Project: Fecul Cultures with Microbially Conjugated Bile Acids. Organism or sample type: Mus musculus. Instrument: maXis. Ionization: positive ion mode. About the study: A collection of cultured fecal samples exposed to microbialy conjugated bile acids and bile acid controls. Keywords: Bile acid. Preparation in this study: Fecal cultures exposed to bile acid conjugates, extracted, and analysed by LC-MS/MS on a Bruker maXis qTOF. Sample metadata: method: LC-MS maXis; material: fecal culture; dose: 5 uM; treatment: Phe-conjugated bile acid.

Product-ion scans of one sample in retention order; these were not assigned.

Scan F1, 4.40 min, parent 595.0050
86.0957  8
101.0674  7
136.0764  9
169.1324  13
173.1305  9
229.1524  100
230.1548  10
244.1250  8
249.1565  36
258.1071  13
292.1312  11
344.1651  10
355.1599  8
405.2084  13
469.2505  7
534.2601  8
592.3145  9
593.3403  13

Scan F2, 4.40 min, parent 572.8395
110.0699  6
136.0733  5
183.1494  10
201.1216  14
229.1163  12
229.1526  100
230.1586  11
244.0861  5
244.1230  12
300.1902  6
301.2030  4
342.2471  5
343.1569  5
365.2264  5
366.1767  5
367.2076  6
439.2906  5
479.2526  4

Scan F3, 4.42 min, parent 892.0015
229.1523  81
230.1502  19
249.1627  14
258.1041  15
263.1383  10
405.2126  33
407.2172  10
421.1727  11
530.2880  15
531.2896  9
534.2537  84
535.2577  11
625.3735  11
640.3737  10
686.4086  10
843.4596  20
882.5215  13
892.0129  100

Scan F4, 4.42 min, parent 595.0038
136.0750  24
155.0790  9
197.1257  16
229.1524  100
230.1165  7
244.1254  11
249.1623  15
250.1557  11
258.1135  8
302.1473  8
343.1640  13
344.1660  20
405.2126  10
468.2494  15
469.2442  13
534.2598  11
592.3170  18
593.3271  35

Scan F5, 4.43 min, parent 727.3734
157.1341  4
183.1475  6
184.1525  4
187.1059  5
211.1446  9
229.1560  8
244.1239  3
263.1410  4
279.1322  100
280.1347  27
281.1326  4
295.1449  4
442.1799  3
454.1227  3
539.2466  11
540.2609  5
573.3306  3
724.8730  4

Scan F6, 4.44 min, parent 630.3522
187.1069  13
215.1020  6
229.1534  100
230.1571  13

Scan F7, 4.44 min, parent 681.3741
145.0561  2
189.0825  3
211.1419  2
217.0827  15
229.1538  100
230.1575  12
231.1660  2
316.1508  4
342.2327  2
439.2893  5

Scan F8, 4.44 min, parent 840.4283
159.0893  17
187.1025  8
229.1524  100
230.1521  13
235.1432  7
322.1538  33
323.1680  6
350.1482  95
351.1477  17
392.1817  9
426.2004  8
449.2162  8
496.1878  7
513.2128  81
514.2170  38
584.2884  18
612.2788  53
613.2812  17

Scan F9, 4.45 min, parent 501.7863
136.0733  45
155.0800  22
185.1648  78
186.1632  10
213.1595  66
217.1314  27
229.1521  100
230.1548  17
245.1260  27
263.1427  11
286.1763  22
287.1707  9
337.2223  17
383.2282  56
384.2247  11
399.2003  20
408.1969  17
473.2752  9

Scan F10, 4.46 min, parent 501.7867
120.0786  16
136.0738  34
155.0791  18
183.1468  9
185.1630  51
213.1578  37
217.1311  27
218.1370  7
229.1521  100
230.1575  7
233.1261  8
245.1238  19
252.1305  9
286.1720  19
302.1495  8
383.2268  44
384.2287  15
399.1958  13

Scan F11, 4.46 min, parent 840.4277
159.0912  9
200.1359  8
229.1533  100
230.1543  9
245.1111  8
322.1492  18
323.1558  8
328.2223  16
333.1183  13
344.1688  8
350.1487  68
426.1952  8
449.2225  8
513.2133  94
514.2235  16
584.2856  14
612.2798  29
613.2853  18

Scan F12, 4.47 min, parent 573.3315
128.1062  4
147.0788  7
148.0790  5
183.1481  7
201.1254  8
202.1219  10
223.1534  5
229.1156  4
229.1512  100
230.1553  20
231.1549  4
244.1293  6
300.1935  9
366.1680  4
376.2145  4
413.1999  4
442.7235  4
448.2317  4

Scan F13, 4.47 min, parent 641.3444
141.0208  7
187.1040  22
188.1118  7
195.0782  6
215.0996  8
229.1519  100
230.1496  14
231.1555  11
243.1377  13
251.1271  10
320.1819  6
324.2327  7
365.2247  6
461.2653  9
462.2757  6
527.2769  6
574.3581  7
622.2600  7

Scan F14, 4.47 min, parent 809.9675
126.0541  4
135.0042  4
145.0625  3
225.1039  3
229.1534  12
231.1103  3
244.1267  6
263.1312  3
344.1785  3
358.1914  3
360.1901  100
361.1945  13
362.1965  4
365.0042  3
459.2645  5
508.7811  4
745.7615  3
774.9169  3

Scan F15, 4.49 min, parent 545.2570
136.0610  7
155.0658  10
173.1135  49
201.1054  81
217.1132  10
229.1343  100
230.1372  8
235.1210  8
245.1068  12
263.1149  10
286.1488  25
287.1524  7
300.1653  48
301.1679  8
383.1940  81
384.1977  20
399.1702  15
530.2501  8

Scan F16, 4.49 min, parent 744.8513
169.1178  16
197.1098  5
229.1339  100
230.1397  14
310.1849  6
338.1012  9
367.1990  5
409.1727  14
410.1727  5
437.1636  43
438.1680  16
530.2537  8
550.2366  31
551.2458  10
607.2570  17
608.2610  5
686.3340  9
687.3373  6

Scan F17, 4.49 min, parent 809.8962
130.0525  4
217.0963  3
229.1341  19
244.1120  4
258.1206  5
260.0883  3
263.1205  6
359.1743  4
360.1635  100
361.1607  21
362.1648  5
428.2119  3
459.2194  9
573.2510  3
648.2708  3
679.3299  3
772.7261  4
809.9041  4

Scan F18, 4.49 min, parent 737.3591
159.0732  3
183.1315  3
187.1250  5
197.1080  4
201.1113  4
215.1196  8
229.1344  100
230.1351  12
279.1096  4
370.1897  5
387.1672  3
439.2431  10
508.1804  4
518.2117  4
539.1875  4
660.2628  3
734.3384  5
737.3593  4

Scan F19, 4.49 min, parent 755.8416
169.1186  11
197.1141  7
229.1358  100
230.1391  17
302.1220  7
360.1691  10
392.1541  5
409.1682  6
437.1669  31
438.1793  7
522.2407  5
530.2534  6
550.2435  31
551.2476  8
607.2634  12
624.8119  6
627.2701  11
686.3436  15

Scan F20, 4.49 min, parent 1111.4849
205.1012  6
244.1105  9
328.2142  6
345.1319  7
393.1646  6
394.1749  5
680.2250  6
1022.9814  6
1061.9004  5
1063.4141  6
1067.2096  6
1089.4963  5
1106.8719  8
1111.4823  100

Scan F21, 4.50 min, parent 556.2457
136.0609  9
173.1128  95
174.1157  14
201.1058  100
202.1089  8
229.1328  40
230.1284  5
235.1222  12
237.0914  5
263.1157  10
286.1484  11
300.1663  33
313.1524  5
383.1954  42
405.1844  6
473.2158  5
534.2370  5
536.2031  9

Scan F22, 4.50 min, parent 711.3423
159.0968  6
199.0885  8
227.0810  20
228.0855  5
229.1351  8
230.1337  5
344.1499  100
345.1556  19
369.2139  5
392.1591  10
397.2096  6
454.1891  7
496.2717  25
508.2629  6
583.2840  6
584.2792  5
640.3057  29
641.3131  8

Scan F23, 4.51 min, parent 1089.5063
229.1334  5
300.1633  6
383.1949  87
384.1974  18
399.1656  5
408.1534  4
463.2167  9
560.2596  6
627.2961  91
628.2991  29
629.3017  5
679.3298  4
707.3182  21
708.3201  8
790.3475  15
791.3506  6
861.3769  5
1089.5073  100

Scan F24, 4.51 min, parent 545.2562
136.0650  10
155.0686  13
173.1128  67
201.1059  83
217.1161  13
229.1346  100
230.1378  16
235.1222  10
245.1077  17
261.0995  10
263.1158  8
286.1504  21
300.1656  64
301.1713  15
383.1968  100
384.2000  20
399.1680  17
463.2173  10

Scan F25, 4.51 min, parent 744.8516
169.1173  12
197.1107  6
229.1346  100
230.1368  15
338.1077  11
367.2011  5
409.1707  16
437.1658  59
438.1683  16
522.2413  5
523.2458  3
530.2581  6
550.2418  27
551.2422  12
607.2552  11
608.2589  4
686.3336  11
744.8492  4

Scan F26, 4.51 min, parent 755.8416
169.1184  6
229.1339  100
230.1402  14
310.1960  6
340.1251  5
360.1578  13
371.1627  12
383.1968  12
409.1707  11
437.1688  32
522.2437  7
530.2548  7
550.2438  27
551.2477  7
607.2598  11
686.3491  13
744.8555  7
755.8362  29

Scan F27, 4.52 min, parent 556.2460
155.0681  8
173.1126  90
201.1049  100
217.1111  8
229.1319  12
235.1245  14
245.1058  8
263.1176  8
286.1556  10
290.0898  7
300.1643  20
301.1656  16
357.1283  6
383.1876  18
384.2015  12
400.1761  7
408.1620  7
463.2378  8

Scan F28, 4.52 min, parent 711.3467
183.1352  10
187.0905  21
211.1242  17
227.0807  21
229.1333  16
231.1468  18
323.1461  15
326.1494  12
344.1488  100
345.1605  25
392.1574  29
496.2698  19
508.2644  14
557.2219  9
638.7869  10
639.3008  11
640.3102  71
641.3100  21

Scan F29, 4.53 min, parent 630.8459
187.1056  24
188.1096  2
215.1019  9
229.1533  100
230.1567  13
344.1437  2
439.2900  2
608.3029  2

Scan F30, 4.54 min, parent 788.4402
171.0741  4
187.1409  14
201.1169  3
215.1395  28
229.1524  100
230.1587  8
244.1278  4
263.1429  4
315.1221  4
316.1847  4
339.8424  4
355.1764  4
399.1935  3
431.2160  5
438.2247  4
475.1921  4
530.2789  10
599.3331  4

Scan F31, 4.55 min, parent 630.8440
187.1058  18
188.1094  2
215.1001  10
229.1527  100
230.1573  15
461.2846  2

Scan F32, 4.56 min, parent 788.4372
169.1348  3
187.1415  26
188.1465  5
215.1355  14
217.0799  3
229.1522  100
230.1103  2
230.1566  12
231.1590  3
316.1903  7
431.2112  9
432.2175  3
439.2932  7
512.2649  4
530.2840  6
531.3058  3
659.3196  5
689.4257  3

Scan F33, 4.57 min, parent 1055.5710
187.1024  7
245.1113  100
246.1117  16
322.1362  9
373.1796  11
486.2628  5
535.2970  5
583.3295  11
584.3386  6
647.3113  11
827.4249  38
828.4178  19
829.4136  9
830.4355  6
904.4595  9
1044.0557  5
1044.5712  5
1055.5715  13

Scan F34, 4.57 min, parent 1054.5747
228.1345  6
245.1144  100
246.1171  12
322.1405  6
373.1718  18
583.3235  11
584.3453  7
647.3102  6
648.3082  8
764.4341  8
827.4319  58
828.4333  20
829.4454  11
865.4874  6
926.4957  9
1044.0809  9
1044.5811  7
1054.5757  13

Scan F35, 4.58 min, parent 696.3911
200.1374  27
201.1426  3
228.1318  16
229.1331  2
229.1544  2
245.1117  100
246.1151  12
342.1812  4
455.2641  5
472.2895  3
555.3278  3
583.3231  19
584.3246  7
638.3651  3
682.3820  4

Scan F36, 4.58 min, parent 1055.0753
245.1105  100
246.1122  27
322.1449  12
373.1703  11
583.3172  6
584.3204  5
647.3094  9
764.4227  4
827.4243  33
828.4277  24
829.4235  4
905.4360  5
928.5018  4
970.0255  4
1032.5930  4
1052.5387  15
1053.5391  9
1055.0869  16

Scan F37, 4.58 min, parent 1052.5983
228.1353  3
245.1116  100
246.1170  11
322.1423  6
323.1476  4
373.1735  13
473.3117  3
583.3243  7
647.3077  10
827.4238  36
828.4336  23
829.4264  8
904.4511  4
908.4927  4
926.5192  4
1017.8853  3
1043.6179  4
1044.0432  4

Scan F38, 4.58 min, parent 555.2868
120.0797  100
169.0963  8
199.1063  9
217.1333  11
219.1488  44
220.1515  7
223.1049  91
224.1126  12
227.1011  29
245.1280  7
246.1297  11
247.1426  44
288.1738  9
326.1684  30
471.2210  33
473.2387  12
534.2967  8
548.2712  21

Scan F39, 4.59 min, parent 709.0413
155.1182  6
182.1323  6
199.1390  7
200.1397  100
201.1431  15
203.1478  7
228.1337  41
229.1505  13
245.1098  41
323.1588  6
326.1777  9
339.1324  7
583.3286  6
584.3111  7
631.3090  7
632.3223  6
632.9897  13
633.3268  9

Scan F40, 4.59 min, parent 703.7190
104.0535  5
175.1122  5
200.1354  42
203.0963  8
227.0999  5
228.1338  26
229.1423  7
230.1246  6
245.1122  100
246.1172  14
268.1298  6
325.1917  9
342.1782  8
373.1729  4
425.2062  5
583.3214  12
584.3377  6
631.3234  6

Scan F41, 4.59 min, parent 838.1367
227.1019  4
229.1569  6
245.1121  100
246.1148  12
343.1887  3
373.1763  6
427.2731  3
455.2585  4
583.3286  17
584.3356  5
624.3696  7
625.3811  3
653.3605  19
654.3625  8
655.3646  4
682.3969  4
827.4344  7
828.4291  3

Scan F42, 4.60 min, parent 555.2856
120.0810  100
121.0832  8
217.1310  12
219.1469  34
220.1518  6
223.1071  86
224.1120  12
227.1013  31
245.1278  20
247.1429  42
248.1466  9
316.1642  13
318.1813  10
326.1706  25
471.2211  28
472.2255  8
473.2357  7
548.2692  12

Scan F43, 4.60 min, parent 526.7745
120.0798  58
187.1389  20
199.1055  38
217.1321  19
227.1001  100
228.1032  13
229.1146  28
229.1540  18
245.1256  36
247.1284  18
267.1484  73
295.1426  75
316.1642  15
326.1658  16
344.1795  90
345.1806  19
392.1905  12
394.2108  30

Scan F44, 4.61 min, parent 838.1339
245.1110  100
246.1178  12
247.1112  10
296.1908  4
314.1893  5
323.1765  3
342.1787  6
373.1729  5
395.2721  3
583.3195  19
584.3258  5
585.3315  4
624.3750  4
638.3483  4
653.3545  19
654.3693  5
827.4301  10
828.4024  5

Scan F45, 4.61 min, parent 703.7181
141.1015  7
200.1392  47
201.1451  8
210.0870  7
212.1060  7
215.1353  10
228.1338  33
229.1475  9
245.1131  100
246.1190  12
247.1079  8
325.1824  8
342.1817  8
455.2649  15
537.3045  9
566.3041  7
583.3210  17
638.3434  11

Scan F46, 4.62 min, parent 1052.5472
245.1116  73
246.1122  9
344.1779  48
345.1825  8
373.1673  9
394.2134  11
465.2510  16
583.3207  16
588.3018  100
589.3052  35
590.3083  9
659.3365  21
660.3372  8
709.3623  22
710.3679  10
827.4307  15
828.4264  11
1052.5446  54

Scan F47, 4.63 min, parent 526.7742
120.0809  78
187.1402  16
199.1058  38
217.1331  26
227.0997  58
228.1034  16
229.1144  16
229.1541  16
245.1295  27
267.1479  66
268.1541  14
295.1416  73
316.1631  14
326.1690  16
344.1796  100
345.1827  13
392.1941  16
394.2112  35

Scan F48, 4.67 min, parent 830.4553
175.1078  63
200.1363  80
228.1331  78
229.1517  12
322.1432  100
323.1417  14
326.1797  12
342.1852  12
421.2095  16
422.2148  13
455.2594  10
583.3266  68
584.3219  16
615.3179  11
630.3747  11
647.3048  50
648.3065  24
649.3097  11

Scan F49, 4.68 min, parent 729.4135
144.0811  6
195.1118  6
200.1369  42
227.1034  14
228.1048  9
228.1369  14
342.1811  7
344.1797  100
345.1848  16
346.1888  6
395.2624  11
455.2641  13
475.2122  5
555.3253  9
580.8198  9
583.3209  29
584.3091  15
653.3598  7

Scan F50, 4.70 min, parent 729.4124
118.0846  6
200.1399  53
227.1019  20
228.1037  5
228.1347  22
229.1586  8
314.1880  9
326.1719  12
342.1764  5
344.1783  100
345.1788  16
455.2673  18
472.2410  10
472.2894  8
486.2805  5
583.3229  37
584.3172  13
683.3931  5

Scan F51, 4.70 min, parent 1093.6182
227.1012  5
229.1540  3
302.1519  5
326.1733  5
344.1828  100
345.1884  35
346.1890  3
472.2381  15
491.2397  3
585.3241  10
926.5019  52
927.5038  35
928.5110  8
929.5156  4
1022.8763  4
1025.5603  5
1026.5974  5
1093.6139  6

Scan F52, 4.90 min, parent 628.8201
120.0795  100
121.0826  15
177.0879  13
223.1075  96
224.1077  14
227.1023  41
247.1389  12
267.1527  21
295.1399  59
296.1500  20
326.1707  47
394.2175  27
395.2175  23
465.2485  17
471.2206  20
473.2408  17
548.2575  28
620.3108  20

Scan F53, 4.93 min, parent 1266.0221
245.1118  100
246.0974  5
246.1233  6
397.1850  6
583.3196  12
827.4353  15
828.4349  8
1221.6676  5

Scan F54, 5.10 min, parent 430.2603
97.0631  16
129.0723  14
135.0096  14
135.1159  16
143.1037  15
167.0725  14
173.0954  20
184.1207  15
186.1357  15
193.1231  16
200.1410  14
211.1430  15
225.1630  16
294.1900  15
315.0413  14
338.2264  16
371.2530  15
430.2628  100

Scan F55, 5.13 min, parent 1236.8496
353.2456  6
371.2537  2
389.2654  13
390.2682  3
407.2750  3
424.3027  100
425.3060  26
426.3079  5
429.2563  3
813.5480  29
814.5529  17
815.5547  4
830.5741  26
831.5775  13
832.5776  4
835.5294  8

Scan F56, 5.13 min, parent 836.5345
353.2455  3
354.2504  2
389.2665  3
429.2581  100
430.2607  29
431.2657  4
447.2684  28
448.2730  7
836.5342  3

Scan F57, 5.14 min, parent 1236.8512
353.2459  6
371.2548  3
389.2658  11
390.2679  3
407.2758  6
424.3027  100
425.3062  26
426.3088  4
429.2550  4
813.5472  31
814.5491  17
815.5522  5
830.5738  31
831.5756  17
832.5803  4
835.5290  9

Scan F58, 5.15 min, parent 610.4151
245.1537  9
253.1599  4
271.1692  12
285.1796  2
317.2255  5
318.2236  2
335.2355  26
336.2408  7
353.2464  100
354.2490  28
355.2501  3
371.2562  47
372.2592  16
373.2650  4
389.2672  59
390.2719  16
391.2720  2
407.2755  6

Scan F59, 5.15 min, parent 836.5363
353.2469  3
354.2480  2
371.2551  2
389.2664  3
429.2599  100
430.2631  28
431.2654  6
447.2708  26
448.2747  8
836.5383  3

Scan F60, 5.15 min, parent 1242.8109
354.2474  4
389.2675  5
390.2709  4
424.3050  27
425.3083  26
426.3141  10
429.2595  50
430.2619  14
447.2672  10
814.5558  8
815.5596  7
816.5670  4
831.5850  5
832.5789  6
835.5349  100
836.5345  52
837.5417  19
838.5383  4
